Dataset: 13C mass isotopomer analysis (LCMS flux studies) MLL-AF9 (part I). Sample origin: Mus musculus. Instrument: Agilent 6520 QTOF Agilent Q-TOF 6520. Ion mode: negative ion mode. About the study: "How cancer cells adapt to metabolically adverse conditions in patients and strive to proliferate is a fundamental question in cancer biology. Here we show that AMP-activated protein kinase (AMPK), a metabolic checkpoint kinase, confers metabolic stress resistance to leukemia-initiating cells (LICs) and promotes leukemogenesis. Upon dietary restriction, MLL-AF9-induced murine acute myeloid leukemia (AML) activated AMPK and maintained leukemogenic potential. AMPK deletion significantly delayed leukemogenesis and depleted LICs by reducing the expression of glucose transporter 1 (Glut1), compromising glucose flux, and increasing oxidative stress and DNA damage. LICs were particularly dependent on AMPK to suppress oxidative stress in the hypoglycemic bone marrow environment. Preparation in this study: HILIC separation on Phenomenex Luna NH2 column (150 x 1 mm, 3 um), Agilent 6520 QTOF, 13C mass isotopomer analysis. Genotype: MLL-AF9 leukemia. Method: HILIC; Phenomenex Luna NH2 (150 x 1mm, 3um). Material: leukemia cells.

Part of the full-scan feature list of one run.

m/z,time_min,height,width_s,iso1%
629.492,1.41,9.7e3,57,-
700.527,1.48,1.8e4,34,52
750.544,1.49,1.6e4,33,54
449.172,1.53,1.3e4,5,29
345.088,1.58,1.3e4,8,19
331.103,1.58,6.5e3,9,-
247.040,1.59,2.9e4,9,14
388.130,1.59,8.0e3,9,-
274.051,1.59,7.6e3,9,17
616.233,1.64,1.7e4,14,27
258.920,1.64,1.6e4,8,19
634.245,1.64,1.2e4,10,30
172.957,1.64,6.3e3,14,-
539.252,1.71,2.2e4,6,35
497.250,1.71,1.1e4,9,44
723.594,1.74,5.8e3,12,47
343.169,1.79,6.8e3,17,28
473.217,1.83,5.0e4,17,31
449.172,1.83,3.3e4,21,29
671.267,1.83,1.4e4,16,38
205.158,1.83,8.5e3,15,17
445.186,1.84,4.2e4,17,29
421.142,1.84,2.9e4,26,27
431.304,1.84,2.4e4,15,28
407.256,1.84,2.1e4,18,-
409.266,1.84,1.6e4,26,25
433.315,1.84,1.2e4,17,-
695.311,1.84,1.1e4,13,40
389.290,1.86,4.4e5,17,23
415.305,1.86,1.4e4,18,31
716.606,1.86,6.3e3,20,-
255.231,1.88,4.6e4,16,17
368.245,1.88,9.1e3,33,-
283.263,1.89,3.1e5,19,19
742.539,1.89,8.5e4,14,45
845.639,1.89,1.1e4,26,-
465.163,1.89,6.7e3,12,-
700.528,1.91,5.5e4,15,49
715.607,1.91,1.2e4,21,-
726.543,1.91,9.7e3,15,58
766.538,1.91,6.1e3,15,59
750.544,1.93,6.1e4,15,49
728.559,1.93,1.4e4,16,50
564.343,1.93,9.5e3,13,45
768.553,1.93,6.0e3,15,43
806.591,1.94,6.2e3,23,-
776.561,1.94,6.0e3,16,51
417.320,1.99,4.7e6,22,25
59.014,1.99,6.4e5,21,2
445.352,2.01,4.9e4,14,28
846.634,2.01,1.4e4,20,69
625.504,2.01,1.2e4,9,-
654.544,2.01,1.1e4,8,-
551.343,2.01,9.4e3,10,46
675.520,2.01,8.1e3,11,45
426.353,2.01,7.0e3,14,-
704.595,2.01,7.0e3,10,-
653.531,2.03,2.3e4,7,-
611.361,2.03,1.7e4,15,55
703.555,2.03,1.1e4,10,-
708.644,2.03,9.3e3,17,43
692.651,2.03,7.8e3,12,-
599.524,2.03,7.4e3,17,55
782.645,2.03,6.0e3,8,46
403.305,2.04,5.6e4,26,28
680.570,2.04,3.1e4,16,-
601.462,2.04,2.3e4,9,-
822.586,2.04,1.3e4,17,47
844.640,2.04,1.3e4,30,-
652.522,2.04,9.0e3,11,-
823.600,2.04,6.5e3,12,-
849.657,2.04,6.2e3,22,61
365.245,2.06,1.2e5,32,21
818.626,2.06,2.6e4,28,57
602.526,2.08,5.6e4,14,-
631.500,2.08,2.6e4,6,-
706.632,2.08,1.6e4,24,49
606.533,2.08,1.1e4,14,48
608.544,2.08,8.5e3,14,61
629.486,2.09,6.8e4,11,-
604.525,2.09,3.1e4,14,44
492.345,2.09,7.0e3,12,52
393.276,2.11,4.0e6,17,23
627.476,2.11,6.1e4,8,39
402.314,2.11,8.5e3,20,-
842.631,2.11,6.8e3,15,-
587.320,2.13,1.4e4,15,50
527.317,2.13,1.3e4,12,43
733.573,2.13,8.1e3,18,49
653.493,2.14,2.8e4,8,-
632.547,2.14,1.4e4,5,-
688.609,2.14,9.1e3,23,-
664.547,2.14,7.3e3,17,-
663.530,2.16,1.7e4,13,-
421.308,2.18,8.0e4,17,26
473.382,2.18,1.9e4,14,30
665.532,2.18,7.5e3,18,-
655.505,2.19,5.5e4,15,-
689.555,2.19,1.2e4,14,-
614.559,2.19,7.9e3,18,-
633.550,2.19,6.1e3,11,-
691.555,2.19,5.9e3,14,-
955.971,2.21,3.7e4,19,22
996.010,2.21,1.8e4,19,21
449.339,2.23,1.1e5,10,25
681.534,2.23,1.3e4,9,-
643.592,2.23,9.5e3,19,-
635.483,2.24,1.7e4,7,45
395.095,2.24,9.2e3,7,-
644.591,2.24,6.8e3,22,-
441.130,2.26,2.7e5,9,32
682.589,2.26,2.2e5,18,47
684.596,2.26,1.4e5,20,41
677.546,2.26,7.9e4,15,55
659.540,2.26,7.3e4,15,43
656.567,2.26,6.9e4,17,-
657.554,2.26,3.3e4,13,-
450.341,2.26,2.9e4,12,-
658.569,2.26,2.8e4,18,-
635.206,2.26,2.2e4,11,50
641.571,2.26,9.5e3,22,-
685.435,2.26,6.1e3,6,61
668.608,2.28,4.3e4,16,47
321.074,2.28,2.0e4,9,22
642.589,2.28,1.9e4,20,-
701.585,2.28,1.6e4,8,-
515.148,2.28,1.2e4,8,35
233.152,2.28,8.4e3,5,-
451.161,2.28,7.6e3,3,-
359.115,2.28,6.9e3,16,34
617.494,2.28,5.8e3,17,48
405.155,2.29,7.7e4,9,32
467.311,2.29,2.6e4,20,27
285.097,2.29,1.9e4,9,26
425.302,2.29,1.7e4,14,25
666.600,2.29,1.4e4,6,-
501.097,2.29,1.4e4,5,43
599.231,2.29,1.4e4,11,48
119.035,2.29,9.3e3,18,-
519.109,2.31,3.9e4,5,38
271.100,2.31,2.1e4,5,-
465.297,2.31,1.1e4,7,-
525.140,2.31,1.1e4,7,43
271.152,2.31,1.1e4,7,-
692.648,2.31,9.5e3,8,-
479.171,2.31,7.7e3,9,39
707.629,2.31,7.7e3,6,-
530.301,2.33,3.1e5,6,26
528.288,2.33,3.4e4,6,30
557.321,2.33,2.5e4,5,-
235.181,2.33,2.0e4,7,-
506.324,2.33,1.8e4,5,32
525.145,2.33,8.6e3,9,53
289.058,2.33,7.4e3,4,-
391.288,2.33,6.5e3,5,28
582.376,2.34,9.7e4,5,31
480.309,2.34,7.7e4,6,26
555.347,2.34,6.7e4,6,-
542.340,2.34,3.3e4,5,32
566.378,2.34,2.5e4,6,31
552.329,2.34,2.2e4,5,42
255.232,2.34,1.8e4,8,17
502.269,2.34,1.8e4,7,28
581.363,2.34,1.7e4,5,-
1053.663,2.34,1.1e4,5,50
492.344,2.34,9.2e3,7,-
588.260,2.34,6.8e3,6,-
1027.637,2.34,5.8e3,5,38
558.330,2.36,1.4e5,7,29
540.365,2.36,7.9e4,5,31
466.328,2.36,3.4e4,7,35
508.339,2.36,2.8e4,7,29
1025.640,2.36,1.2e4,6,-
1011.656,2.36,6.9e3,6,68
516.321,2.38,1.1e5,7,27
388.154,2.38,8.2e4,8,28
332.058,2.39,1.5e4,8,16
546.347,2.39,6.2e3,7,26
277.058,2.41,1.4e4,11,13
782.510,2.43,1.3e4,12,46
742.537,2.44,2.7e4,28,44
818.622,2.46,1.1e4,34,56
808.532,2.46,8.7e3,18,44
842.627,2.51,1.1e4,46,-
111.019,2.51,9.3e3,16,15
845.632,2.51,5.9e3,26,-
750.543,2.54,3.2e4,68,48
700.527,2.54,2.7e4,60,51
421.225,2.54,2.1e4,7,24
770.479,2.54,7.2e3,14,44
421.306,2.56,1.9e4,14,24
445.351,2.56,7.8e3,15,30
844.630,2.58,8.5e3,44,-
843.628,2.58,6.0e3,40,-
248.972,2.59,3.7e4,42,-
293.178,2.63,1.7e4,7,19
865.502,2.66,4.6e4,8,57
465.303,2.68,2.7e4,7,33
810.537,2.68,1.1e4,26,-
710.453,2.69,7.6e3,18,42
